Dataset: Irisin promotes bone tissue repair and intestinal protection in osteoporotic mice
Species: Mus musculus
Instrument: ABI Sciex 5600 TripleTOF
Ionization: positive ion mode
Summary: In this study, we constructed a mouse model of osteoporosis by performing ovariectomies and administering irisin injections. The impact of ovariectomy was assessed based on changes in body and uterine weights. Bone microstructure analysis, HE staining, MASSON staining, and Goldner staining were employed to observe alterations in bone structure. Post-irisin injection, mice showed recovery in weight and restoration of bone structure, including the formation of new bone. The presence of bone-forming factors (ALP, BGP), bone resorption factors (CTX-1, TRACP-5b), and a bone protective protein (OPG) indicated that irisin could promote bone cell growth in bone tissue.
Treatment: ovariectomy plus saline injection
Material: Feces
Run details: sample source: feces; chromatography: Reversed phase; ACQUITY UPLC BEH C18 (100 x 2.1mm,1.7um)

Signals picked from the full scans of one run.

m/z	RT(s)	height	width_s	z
163.978	54	1.6e6	7	-
295.151	54	1.4e6	9	-
146.007	54	1.4e6	5	-
245.083	54	1.3e6	3	-
91.059	54	1.3e6	7	-
261.057	54	1.3e6	5	-
156.051	54	1.3e6	9	-
122.081	54	1.2e6	15	-
262.052	54	1.2e6	3	-
263.062	54	1.2e6	9	-
453.101	54	1.2e6	3	-
128.144	54	1.2e6	7	-
173.553	54	1.1e6	10	-
91.028	54	1.1e6	10	-
310.045	54	1.1e6	9	-
266.116	54	1.1e6	7	-
247.079	54	1.1e6	4	-
318.096	54	1.0e6	3	-
236.150	54	1.0e6	6	-
202.039	54	9.4e5	9	-
280.104	54	9.3e5	11	-
137.002	55	8.8e6	5	-
118.508	55	8.7e6	4	-
112.040	55	7.3e6	4	-
107.000	55	6.1e6	4	-
127.513	55	5.6e6	5	-
381.080	55	5.4e6	7	-
195.062	55	4.6e6	3	-
102.034	55	3.9e6	5	-
79.502	55	3.0e6	6	-
107.040	55	2.9e6	4	-
97.995	55	2.8e6	3	-
159.014	55	2.5e6	4	-
122.024	55	2.4e6	3	-
154.035	55	2.3e6	4	-
98.035	55	2.3e6	4	-
154.050	55	2.2e6	3	-
219.027	55	1.9e6	5	-
222.080	55	1.8e6	5	-
177.051	55	1.6e6	9	-
326.031	55	1.4e6	7	-
172.046	55	1.4e6	5	-
227.067	55	1.3e6	3	-
232.050	55	1.3e6	4	-
88.040	55	1.3e6	19	-
203.040	55	1.3e6	8	-
109.522	55	1.1e6	5	-
169.533	55	9.8e5	5	-
177.994	56	1.6e6	5	-
151.039	56	1.0e6	11	-
144.066	56	5.9e6	13	-
310.114	56	4.0e6	17	-
114.040	56	1.6e6	6	-
141.007	56	9.8e5	7	-
127.039	58	1.4e6	5	-
249.029	58	1.3e6	7	-
212.041	58	1.3e6	5	-
126.022	59	8.7e6	17	-
351.079	59	9.9e5	4	-
182.030	60	7.6e6	5	-
219.018	60	3.4e6	5	-
321.067	60	3.1e6	5	-
288.075	60	2.3e6	17	-
345.080	60	1.5e6	13	-
200.041	60	1.4e6	9	-
112.032	60	1.3e6	4	-
297.032	60	1.2e6	4	-
223.057	60	1.2e6	5	-
183.051	60	1.1e6	10	-
184.028	60	1.1e6	5	-
198.008	60	1.0e6	5	-
187.009	60	1.4e6	5	-
270.065	61	1.5e6	19	-
115.039	62	1.6e6	12	-
98.513	62	2.6e6	11	-
235.001	62	9.7e5	6	-
168.029	63	2.7e6	9	-
182.986	64	1.3e6	13	-
131.045	64	1.3e6	14	-
123.117	65	1.1e6	10	-
149.096	65	8.8e5	9	-
89.072	66	1.7e6	15	-
111.117	66	9.1e5	11	-
371.102	66	2.1e6	42	1
111.092	66	1.7e6	13	-
219.175	66	1.1e6	14	-
137.132	66	8.9e5	9	-
113.024	66	8.7e5	11	-
292.998	67	2.2e6	9	-
111.044	67	1.8e6	62	-
371.012	67	1.8e6	7	-
204.044	67	1.4e6	5	-
297.083	67	1.2e6	7	-
85.065	67	1.2e6	11	-
281.052	67	1.1e6	7	-
95.050	67	1.0e6	9	-
386.990	67	9.9e5	5	-
80.021	68	6.7e6	21	-
223.064	68	5.1e6	40	-
91.040	68	1.8e6	44	-
308.975	68	1.8e6	7	-
178.946	68	1.5e6	7	-
292.103	68	1.3e6	19	-
143.034	68	1.2e6	9	-
299.062	68	1.0e6	7	-
100.040	68	1.0e6	13	-
194.048	68	9.6e5	6	-
157.035	68	9.0e6	7	-
115.051	68	3.2e6	6	-
133.061	68	2.4e6	5	-
131.090	68	2.3e6	5	-
81.034	68	1.2e6	7	-
103.039	68	1.2e6	9	-
81.045	68	1.1e6	5	-
97.102	68	9.2e5	8	-
198.026	69	2.4e6	5	-
178.144	69	2.3e6	3	-
132.113	69	2.0e6	3	-
304.151	70	8.3e6	4	-
442.193	70	7.6e6	5	-
224.140	70	7.2e6	3	-
228.098	70	6.3e6	3	-
216.208	70	5.3e6	4	-
177.087	70	5.1e6	4	-
146.093	70	5.0e6	5	-
244.093	70	4.6e6	7	-
217.130	70	4.2e6	6	-
186.088	70	3.9e6	6	-
361.172	70	3.2e6	5	-
282.145	70	3.2e6	6	-
305.135	70	2.7e6	5	-
290.135	70	2.5e6	4	-
85.029	70	2.4e6	55	-
270.156	70	2.1e6	4	-
332.157	70	1.9e6	3	-
121.040	70	1.7e6	3	-
206.139	70	1.6e6	3	-
284.099	70	1.6e6	3	-
239.151	70	9.2e6	3	-
245.114	70	9.2e6	4	-
243.134	70	8.6e6	4	-
203.139	70	8.5e6	5	-
168.066	70	7.9e6	4	-
301.151	70	7.4e6	3	-
231.098	70	7.1e6	3	-
110.060	70	6.7e6	4	-
212.092	70	6.6e6	3	-
128.107	70	6.6e6	3	-
201.124	70	6.6e6	4	-
313.151	70	6.6e6	3	-
244.130	70	6.4e6	5	-
84.081	70	6.3e6	5	-
229.119	70	6.3e6	9	-
255.134	70	6.3e6	3	-
142.074	70	5.8e6	3	-
514.214	70	5.3e6	3	-
172.097	70	5.2e6	4	-
171.149	70	5.2e6	4	-
294.101	70	4.7e6	3	-
219.134	70	4.7e6	6	-
231.134	70	4.7e6	3	-
234.098	70	4.6e6	5	-
291.156	70	4.6e6	5	-
126.066	70	4.4e6	3	-
260.125	70	4.4e6	3	-
99.092	70	4.4e6	3	-
175.108	70	4.4e6	4	-
363.177	70	4.4e6	3	-
226.119	70	4.3e6	3	-
171.113	70	4.3e6	3	-
285.145	70	4.3e6	3	-
143.118	70	4.3e6	3	-
254.114	70	4.2e6	3	-
275.124	70	4.2e6	5	-
277.140	70	4.1e6	3	-
409.183	70	4.0e6	3	-
138.043	70	4.0e6	3	-
247.112	70	4.0e6	3	-
175.144	70	3.8e6	3	-
242.114	70	3.8e6	3	-
412.182	70	3.7e6	4	-
293.171	70	3.5e6	3	-
256.130	70	3.5e6	3	-
336.166	70	3.5e6	3	-
199.108	70	3.4e6	4	-
359.182	70	3.4e6	3	-
130.098	70	3.4e6	4	-
176.128	70	3.3e6	4	-
216.124	70	3.2e6	3	-
299.161	70	3.2e6	5	-
303.156	70	3.2e6	4	-
97.029	70	3.1e6	14	-
335.146	70	3.1e6	5	-
152.071	70	3.0e6	4	-
211.119	70	3.0e6	6	-
263.161	70	3.0e6	3	-
195.077	70	3.0e6	3	-
272.161	70	2.9e6	3	-
351.177	70	2.9e6	4	-
364.161	70	2.8e6	5	-
296.099	70	2.8e6	3	-
260.161	70	2.8e6	4	-
158.118	70	2.6e6	3	-
260.114	70	2.6e6	4	-
248.150	70	2.6e6	3	-
234.134	70	2.6e6	3	-
257.114	70	2.6e6	4	-
241.119	70	2.5e6	5	-
343.173	70	2.5e6	3	-
244.119	70	2.4e6	4	-
224.103	70	2.4e6	3	-
198.076	70	2.4e6	5	-
186.113	70	2.4e6	15	-
393.187	70	2.4e6	5	-
331.162	70	2.4e6	4	-
202.108	70	2.4e6	11	-
246.145	70	2.4e6	7	-
345.178	70	2.3e6	4	-
239.140	70	2.3e6	3	-
296.161	70	2.3e6	3	-
306.155	70	2.2e6	3	-
226.072	70	2.2e6	4	-
343.162	70	2.2e6	4	-
242.150	70	2.2e6	3	-
277.092	70	2.1e6	5	-
329.172	70	2.1e6	3	-
274.140	70	2.1e6	11	-
315.167	70	2.1e6	5	-
315.156	70	2.1e6	5	-
321.166	70	2.1e6	3	-
258.146	70	2.1e6	3	-
228.087	70	2.0e6	5	-
158.154	70	2.0e6	3	-
308.135	70	2.0e6	10	-
257.126	70	1.9e6	3	-
341.146	70	1.9e6	3	-
357.177	70	1.9e6	5	-
95.061	70	1.9e6	5	-
245.150	70	1.9e6	5	-
157.097	70	1.9e6	5	-
149.108	70	1.9e6	3	-
184.097	70	1.8e6	5	-
126.092	70	1.8e6	3	-
189.160	70	1.8e6	3	-
200.092	70	1.8e6	4	-
381.188	70	1.8e6	6	-
359.157	70	1.8e6	5	-
241.130	70	1.8e6	5	-
125.037	70	1.8e6	2	-
223.108	70	1.8e6	4	-
295.104	70	1.8e6	4	-
183.113	70	1.7e6	7	-
287.125	70	1.7e6	5	-
333.166	70	1.7e6	3	-
383.230	70	1.7e6	3	-
96.045	70	1.7e6	11	-
119.036	70	1.6e6	3	-
322.150	70	1.6e6	4	-
426.198	70	1.6e6	3	-
366.177	70	1.6e6	3	-
275.161	70	1.6e6	5	-
396.188	70	1.5e6	3	-
373.173	70	1.5e6	3	-
155.082	70	1.4e6	8	-
214.108	70	1.4e6	5	-
176.056	70	1.4e6	4	-
292.140	70	1.3e6	3	-
302.135	70	1.2e6	20	-
316.151	70	1.1e6	3	-
212.140	71	9.2e6	3	-
126.055	71	9.2e6	8	-
277.176	71	8.5e6	3	-
158.093	71	6.7e6	3	-
157.134	71	5.7e6	3	-
208.064	71	5.6e6	3	-
227.103	71	5.1e6	8	-
167.118	71	4.9e6	3	-
185.129	71	4.0e6	3	-
222.043	71	3.8e6	3	-
297.156	71	3.4e6	4	-
252.171	71	3.1e6	3	-
491.248	71	3.0e6	3	-
367.184	71	2.8e6	5	-
349.161	71	2.8e6	3	-
216.627	71	2.4e6	3	-
265.092	71	2.4e6	5	-
300.156	71	2.3e6	5	-
159.113	71	2.2e6	4	-
155.118	71	2.1e6	3	-
374.193	71	1.9e6	3	-
263.114	71	1.8e6	5	-
303.119	71	1.8e6	5	-
318.167	71	1.8e6	5	-
319.151	71	1.7e6	5	-
195.113	71	1.7e6	5	-
197.092	71	1.7e6	7	-
214.071	71	1.4e6	3	-
169.097	71	1.3e6	13	-
324.130	71	1.2e6	5	-
310.177	71	1.1e6	12	-
258.098	71	1.0e6	9	-
269.150	72	6.8e6	5	-
188.128	72	5.0e6	3	-
201.087	72	4.9e6	5	-
274.093	72	4.2e6	5	-
197.129	72	3.6e6	7	-
247.082	72	3.5e6	7	-
184.108	72	3.0e6	4	-
220.118	72	2.7e6	5	-
341.171	72	2.3e6	4	-
113.108	72	2.3e6	3	-
186.124	72	2.2e6	4	-
224.176	72	2.0e6	5	-
270.098	72	1.4e6	4	-
253.166	72	1.4e6	3	-
150.078	72	7.9e6	5	-
289.140	72	7.9e6	5	1
236.113	72	7.5e6	4	-
218.114	72	4.9e6	5	-
122.024	72	3.6e6	6	-
282.101	72	3.4e6	5	-
242.103	72	3.0e6	5	-
362.087	72	3.0e6	3	-
269.161	72	2.7e6	6	-
375.192	72	2.4e6	3	-
201.160	72	2.3e6	3	-
245.077	72	1.8e6	3	-
231.146	72	1.7e6	4	-
143.082	72	1.6e6	4	-
133.050	72	1.1e6	7	-
139.039	72	9.1e5	18	-
120.066	73	8.5e6	5	-
179.082	73	4.8e6	4	-
138.055	73	3.7e6	7	-
211.108	73	3.3e6	7	-
326.124	73	2.8e6	6	-
258.109	73	2.5e6	7	-
191.045	73	2.4e6	3	-
338.146	73	2.4e6	6	-
168.029	73	2.2e6	10	-
267.146	73	1.8e6	4	-
243.098	73	1.8e6	14	-
379.172	73	1.6e6	13	-
304.140	73	1.5e6	3	-
261.181	73	1.1e6	11	-
218.085	74	2.6e6	5	-
302.183	74	2.5e6	4	-
339.167	74	2.1e6	4	-
200.056	74	1.9e6	5	-
152.107	74	1.8e6	5	-
314.092	74	1.2e6	3	-
202.071	74	1.2e6	8	-
211.145	74	1.1e6	9	-
248.113	74	7.4e6	5	-
202.119	74	3.7e6	5	-
289.151	74	1.9e6	5	-
158.129	74	1.2e6	11	-
200.103	75	7.5e6	7	-
268.094	75	6.3e6	5	-
119.050	75	5.2e6	5	-
147.044	75	4.4e6	5	-
91.055	75	3.7e6	7	-
284.161	75	3.6e6	5	-
95.050	75	2.6e6	7	-
154.086	75	2.5e6	9	-
288.120	75	2.3e6	7	-
100.025	75	1.9e6	15	-
83.038	75	1.5e6	10	-
109.020	75	1.5e6	7	-
266.160	75	1.0e6	9	-
306.148	75	9.3e5	3	-
157.086	75	9.0e5	4	-
162.149	75	8.9e5	4	-
274.104	76	7.4e6	7	1
226.156	76	4.8e6	9	-
233.150	76	4.5e6	5	-
205.119	76	1.9e6	5	-
83.536	76	1.6e6	10	-
240.110	76	1.5e6	4	-
255.098	76	1.3e6	15	-
208.083	76	1.1e6	5	-
185.092	76	6.7e6	6	-
135.092	76	3.9e6	5	-
236.150	76	2.9e6	5	-
193.098	76	1.8e6	10	-
266.089	76	1.8e6	10	-
98.061	76	1.6e6	45	-
367.162	76	1.4e6	5	-
183.077	76	1.3e6	9	-
324.203	76	9.1e5	4	-
321.203	76	9.1e5	23	-
172.108	77	4.8e6	5	-
256.093	77	3.8e6	6	-
160.145	77	3.1e6	5	-
123.041	77	3.0e6	34	-
142.098	78	8.4e6	5	-
159.149	78	7.4e6	5	-
272.125	78	3.9e6	7	-
297.145	78	2.4e6	9	-
300.145	78	1.6e6	7	-
